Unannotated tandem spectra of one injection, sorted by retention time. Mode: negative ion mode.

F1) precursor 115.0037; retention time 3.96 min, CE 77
mz,intensity
115.0038,41
87.0088,4
71.0139,100
44.9982,9
43.0189,10
41.0033,12

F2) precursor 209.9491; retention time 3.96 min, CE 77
mz,intensity
209.9491,24
61.9884,100

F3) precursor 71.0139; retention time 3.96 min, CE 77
mz,intensity
71.0139,100
63.8627,2
53.0033,2
51.5605,2
45.2996,1
44.9982,3
44.0142,2
43.0189,7
41.0033,21

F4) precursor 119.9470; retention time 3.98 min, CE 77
mz,intensity
119.9472,7
79.9574,5
76.0397,5
61.9884,100
59.0138,17
45.9935,3

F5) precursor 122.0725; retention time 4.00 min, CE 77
mz,intensity
122.0726,28
94.9809,5
79.9574,9
76.0396,100
61.9883,7
61.0205,12
58.0290,4

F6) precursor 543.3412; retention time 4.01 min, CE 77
mz,intensity
512.3344,6
469.3020,16
244.2291,51
224.0696,8
153.8292,5
152.9961,8
78.9592,21
78.9278,6
75.8908,5
70.9955,5
61.9884,100
59.0140,12
58.0600,5

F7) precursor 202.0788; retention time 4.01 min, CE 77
mz,intensity
174.9927,7
159.0335,8
84.1173,4
78.9751,5
61.9883,22
59.0139,100

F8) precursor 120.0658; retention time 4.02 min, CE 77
mz,intensity
120.0658,6
79.9576,4
76.0396,8
61.9884,100
59.0139,19

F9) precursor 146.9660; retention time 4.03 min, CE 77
mz,intensity
61.9884,100
45.9935,3

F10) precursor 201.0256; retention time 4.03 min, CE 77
mz,intensity
201.0256,13
157.0356,7
61.9884,9
59.0139,100

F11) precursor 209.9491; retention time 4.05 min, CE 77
mz,intensity
209.9491,28
61.9884,100

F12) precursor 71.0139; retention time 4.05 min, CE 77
mz,intensity
71.0139,100
58.3380,1
57.1210,1
53.0033,2
47.2057,1
46.9699,1
44.9982,4
43.1250,1
43.0189,7
41.9986,2
41.0033,23
40.2578,1
40.1461,1

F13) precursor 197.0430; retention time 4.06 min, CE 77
mz,intensity
178.9839,6
134.8652,7
126.0563,3
76.9702,3
61.9884,100

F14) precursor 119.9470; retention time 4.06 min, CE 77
mz,intensity
119.9472,6
79.9575,4
61.9884,100

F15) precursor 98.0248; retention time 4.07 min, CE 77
mz,intensity
98.0248,100
61.9883,1

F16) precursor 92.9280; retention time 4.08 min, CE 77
mz,intensity
92.9281,100
65.0146,5

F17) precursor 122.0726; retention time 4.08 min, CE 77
mz,intensity
122.0726,51
94.9809,44
79.9574,100
76.0396,33
75.0637,4
61.9884,97
61.0205,86
45.9935,4
43.0100,4
41.9986,3

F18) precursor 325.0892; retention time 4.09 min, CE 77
mz,intensity
61.9884,100

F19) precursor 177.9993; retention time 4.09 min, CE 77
mz,intensity
150.8338,12
142.0939,14
119.9472,48
61.9884,100

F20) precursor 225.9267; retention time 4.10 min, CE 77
mz,intensity
225.9266,15
122.9760,3
61.9883,100

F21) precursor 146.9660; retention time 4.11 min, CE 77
mz,intensity
61.9884,100
45.9935,3

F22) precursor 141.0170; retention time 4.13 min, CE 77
mz,intensity
59.0139,100

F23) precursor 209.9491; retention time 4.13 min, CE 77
mz,intensity
209.9491,26
61.9884,100

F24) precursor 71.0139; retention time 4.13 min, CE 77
mz,intensity
71.0139,100
65.0959,2
61.3161,2
58.9968,2
57.9511,2
55.6766,2
55.0782,2
44.9982,6
43.1401,2
43.0190,9
42.1186,2
41.0033,23
40.9571,2
40.3672,2

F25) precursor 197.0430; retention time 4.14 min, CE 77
mz,intensity
178.9840,7
134.8656,5
126.0563,5
76.9701,4
61.9884,100

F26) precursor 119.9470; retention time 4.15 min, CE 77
mz,intensity
119.9471,6
79.9574,4
61.9884,100

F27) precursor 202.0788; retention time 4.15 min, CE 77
mz,intensity
189.0147,4
189.0006,4
174.9930,6
159.0332,6
61.9884,26
59.0139,100
56.9827,4

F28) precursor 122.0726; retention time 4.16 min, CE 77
mz,intensity
122.0726,40
94.9809,41
94.0299,4
79.9574,100
76.0396,40
64.9704,3
61.9884,71
61.0206,71
58.0291,4
43.0100,6
41.9986,4

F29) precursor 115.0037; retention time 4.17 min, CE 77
mz,intensity
115.0038,44
71.0139,100
44.9982,10
43.0189,9
41.0033,12

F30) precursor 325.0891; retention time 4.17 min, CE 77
mz,intensity
61.9884,100

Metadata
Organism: Mus musculus
Instrument: Thermo orbitrap exploris 240
Study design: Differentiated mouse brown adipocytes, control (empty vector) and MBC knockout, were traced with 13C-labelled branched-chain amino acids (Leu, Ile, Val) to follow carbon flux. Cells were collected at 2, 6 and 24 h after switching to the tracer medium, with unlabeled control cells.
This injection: material: differentiated brown adipocytes; time: 24 h; genotype: control (empty vector); treatment: 13C-labelled BCAA (Leu, Ile, Val) tracer; chromatography: HILIC; ACQUITY UPLC BEH Amide (100 × 2.1mm, 1.7um)
Data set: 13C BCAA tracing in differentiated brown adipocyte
